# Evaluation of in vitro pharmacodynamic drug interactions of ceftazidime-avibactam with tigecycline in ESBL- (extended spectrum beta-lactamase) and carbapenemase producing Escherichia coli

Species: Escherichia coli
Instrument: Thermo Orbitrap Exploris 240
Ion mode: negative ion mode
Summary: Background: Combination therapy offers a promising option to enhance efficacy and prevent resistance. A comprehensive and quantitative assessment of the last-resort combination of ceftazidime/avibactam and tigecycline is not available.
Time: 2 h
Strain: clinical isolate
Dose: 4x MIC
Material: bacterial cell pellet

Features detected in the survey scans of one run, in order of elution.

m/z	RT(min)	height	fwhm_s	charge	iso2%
128.0355	8.57	1.7e5	17	-	-
132.8680	8.58	3.7e5	3	-	-
61.0182	8.59	1.8e6	3	-	-
132.8680	8.62	3.8e5	2	-	-
250.9817	8.62	7.7e4	20	-	-
146.9661	8.64	1.3e6	6	-	-
83.0251	8.64	3.3e5	6	-	-
123.9022	8.64	1.5e5	33	-	-
155.0019	8.65	2.4e5	29	-	-
136.8634	8.65	1.2e5	21	-	-
85.9997	8.65	1.0e5	35	-	-
179.0383	8.66	8.7e4	11	-	-
217.0032	8.68	1.3e6	8	-	-
117.0195	8.70	2.3e5	10	-	-
136.8634	8.70	1.2e5	8	-	-
146.9661	8.71	1.3e6	4	-	-
132.8680	8.71	4.9e5	7	-	-
134.8651	8.71	2.5e5	12	-	-
134.8663	8.71	1.4e5	12	-	-
179.0383	8.72	8.7e4	6	-	-
208.9348	8.73	1.3e5	16	-	-
89.0245	8.74	6.0e5	10	-	-
172.8321	8.74	8.5e4	8	-	-
170.8334	8.75	6.4e5	9	-	-
168.8364	8.75	4.1e5	8	-	-
172.8304	8.75	3.1e5	8	1	40
134.8948	8.75	2.4e5	7	-	-
136.8918	8.75	8.0e4	5	-	-
73.0295	8.76	3.2e5	7	-	-
132.8681	8.77	3.7e5	3	-	-
116.9287	8.77	7.9e4	13	-	-
119.9471	8.78	2.4e5	19	-	-
65.0146	8.78	1.2e5	52	-	-
83.0251	8.79	4.2e5	8	-	-
132.8680	8.79	2.5e5	2	-	-
265.0750	8.80	2.3e6	2	1	3
221.0309	8.80	2.1e6	2	-	-
159.0776	8.80	1.0e6	3	-	-
244.0553	8.80	2.0e5	2	-	-
352.2137	8.80	1.9e5	3	-	-
403.0006	8.82	9.8e5	9	-	-
320.9971	8.82	6.0e5	3	-	-
119.0171	8.82	6.0e5	5	-	-
241.0807	8.82	5.3e5	2	-	-
299.0062	8.82	1.9e5	4	-	-
375.1798	8.82	8.3e4	2	-	-
485.0033	8.83	1.0e6	5	-	-
567.0060	8.83	7.4e5	22	-	-
649.0086	8.83	5.6e5	4	-	-
196.9945	8.83	4.2e5	4	-	-
390.0012	8.83	3.1e5	3	-	-
345.0158	8.83	2.3e5	2	-	-
323.0840	8.83	2.0e5	2	-	-
61.2263	8.84	1.7e6	3	-	-
731.0117	8.84	3.0e5	18	-	-
463.0123	8.84	2.9e5	14	-	-
529.0375	8.84	1.9e5	5	-	-
116.9726	8.85	2.0e6	11	-	-
447.0351	8.85	6.1e5	12	-	-
872.0361	8.85	5.5e5	12	-	-
365.0322	8.85	4.5e5	27	-	-
768.0188	8.85	3.4e5	4	-	-
282.9758	8.85	3.2e5	4	-	-
850.0226	8.85	2.9e5	14	-	-
362.9823	8.86	1.7e6	10	-	-
118.9696	8.86	8.2e5	4	-	-
608.9907	8.86	6.6e5	8	-	-
96.7576	8.86	4.6e5	10	-	-
76.2565	8.86	4.2e5	11	-	-
446.9825	8.86	4.2e5	8	-	-
223.0270	8.86	3.9e5	4	-	-
457.0185	8.86	3.1e5	4	-	-
198.9757	8.86	2.6e5	4	-	-
656.9961	8.86	1.8e5	5	-	-
209.0045	8.87	2.0e6	14	-	-
838.5438	8.87	1.8e6	8	2	-
70.3380	8.87	1.7e6	9	-	-
444.9850	8.87	1.2e6	10	-	-
879.5454	8.87	1.2e6	9	2	-
280.9786	8.87	1.2e6	6	-	-
526.9879	8.87	9.8e5	8	-	-
364.9793	8.87	6.3e5	6	-	-
283.0287	8.87	5.2e5	16	-	-
865.0276	8.87	4.7e5	8	-	-
358.9952	8.87	3.9e5	4	-	-
117.2585	8.87	3.0e5	9	-	-
381.0102	8.87	2.1e5	5	-	-
633.2528	8.87	1.5e5	6	-	-
756.5409	8.88	8.2e5	5	-	-
79.4495	8.88	6.9e5	9	-	-
831.0346	8.88	6.6e5	3	-	-
528.9847	8.88	4.0e5	10	-	-
831.5352	8.88	3.1e5	4	-	-
749.0316	8.88	2.6e5	12	-	-
797.5425	8.89	1.3e6	8	-	-
118.9696	8.89	5.7e5	11	-	-
690.9932	8.89	4.0e5	10	-	-
785.0188	8.89	4.0e5	3	-	-
88.5611	8.89	1.9e5	8	-	-
783.0252	8.90	9.0e5	9	-	-
472.0373	8.90	5.5e5	8	-	-
141.0102	8.90	5.2e5	9	-	-
872.5384	8.90	4.6e5	6	-	-
117.2575	8.90	2.1e5	10	-	-
307.0272	8.91	2.3e6	13	1	-
756.0392	8.91	1.8e6	7	-	-
141.0409	8.91	1.3e6	4	-	-
456.0174	8.91	1.0e6	11	-	-
469.0514	8.91	9.2e5	11	-	-
304.9525	8.91	6.2e5	11	-	-
790.0331	8.91	5.1e5	7	2	-
468.8940	8.91	3.3e5	11	-	-
550.8595	8.91	2.0e5	9	-	-
137.7593	8.91	1.9e5	6	-	-
140.9943	8.92	1.8e6	9	-	-
387.0398	8.92	1.2e6	9	-	-
305.0324	8.92	1.0e6	8	-	-
469.0465	8.92	9.8e5	9	-	-
387.0479	8.92	6.0e5	9	-	-
305.0380	8.92	5.4e5	8	-	-
386.9251	8.92	5.3e5	11	-	-
636.0432	8.92	4.6e5	9	-	-
128.0048	8.92	4.3e5	7	-	-
881.0495	8.92	3.5e5	5	-	-
539.0213	8.92	2.8e5	11	-	-
222.9738	8.92	2.7e5	11	-	-
292.0109	8.93	8.1e5	12	-	-
223.0129	8.93	4.2e5	14	-	-
143.0238	8.93	2.4e5	9	-	-
222.9754	8.93	2.3e5	12	-	-
304.9489	8.94	5.9e5	10	-	-
386.9199	8.94	5.3e5	8	-	-
427.0189	8.94	2.9e5	16	-	-
718.0460	8.94	2.7e5	9	-	-
158.9392	8.94	2.4e5	15	-	-
305.0977	8.95	5.0e5	6	-	-
387.1321	8.95	4.8e5	7	-	-
223.0665	8.95	2.4e5	6	-	-
305.0143	8.96	1.1e6	4	-	-
223.0145	8.96	4.3e5	6	-	-
509.0215	8.96	3.6e5	7	-	-
82.0031	8.96	3.1e5	11	-	-
358.9953	8.96	2.2e5	9	-	-
141.0399	8.97	1.6e6	8	-	-
338.0570	8.97	1.1e6	7	-	-
584.0657	8.97	7.5e5	7	-	-
172.9580	8.97	3.1e5	16	-	-
574.9934	8.97	2.8e5	14	-	-
469.1704	8.97	2.7e5	4	-	-
580.0584	8.98	3.8e5	5	-	-
662.0616	8.98	3.7e5	4	-	-
809.0217	8.98	3.2e5	9	-	-
252.0466	8.98	2.3e5	5	-	-
282.9757	8.98	2.2e5	7	-	-
502.0629	8.99	1.1e6	6	1	-
416.0532	8.99	5.4e5	7	-	-
256.0538	8.99	4.7e5	6	-	-
492.9907	8.99	1.6e5	12	-	-
293.0119	8.99	1.3e5	6	-	-
92.0476	9.00	2.0e6	10	-	-
420.0604	9.00	1.3e6	7	-	-
170.0437	9.00	1.1e6	6	-	-
666.0687	9.00	6.6e5	6	-	-
498.0558	9.00	4.8e5	7	-	-
334.0498	9.00	4.4e5	7	-	-
748.0711	9.00	4.2e5	6	-	-
141.0287	9.00	2.7e5	14	-	-
141.0205	9.01	1.9e6	7	-	-
386.9202	9.01	3.2e5	3	-	-
305.0396	9.02	3.1e5	7	-	-
486.0068	9.02	1.4e5	5	-	-
88.0405	9.03	6.8e5	12	-	-
196.9945	9.03	4.2e5	7	-	-
345.0160	9.03	2.7e5	16	-	-
381.0100	9.03	1.9e5	19	-	-
129.0056	9.04	7.4e4	7	-	-
143.9915	9.06	1.1e6	14	-	-
269.2124	9.06	1.7e5	129	-	-
545.0155	9.06	1.6e5	11	-	-
119.0730	9.06	1.5e5	77	-	-
366.0336	9.06	1.2e5	9	-	-
611.0405	9.06	9.4e4	8	-	-
127.9967	9.06	8.5e4	5	-	-
241.0808	9.07	1.4e6	6	1	-
323.0840	9.07	4.8e5	5	-	-
487.0901	9.07	3.2e5	4	-	-
390.0013	9.07	2.9e5	24	-	-
472.0040	9.07	2.3e5	10	-	-
299.0064	9.07	2.1e5	39	-	-
449.0326	9.07	8.4e4	4	-	-
159.0777	9.09	1.3e6	6	-	-
405.0871	9.09	3.9e5	6	-	-
225.9946	9.09	1.3e5	10	-	-
61.9884	9.10	1.4e6	16	-	-
320.9972	9.10	5.1e5	22	-	-
738.9990	9.10	2.0e5	12	-	-
143.0237	9.10	9.5e4	7	-	-
119.0351	9.10	7.2e4	15	-	-
605.0039	9.10	7.2e4	6	-	-
244.0552	9.11	3.0e5	5	-	-
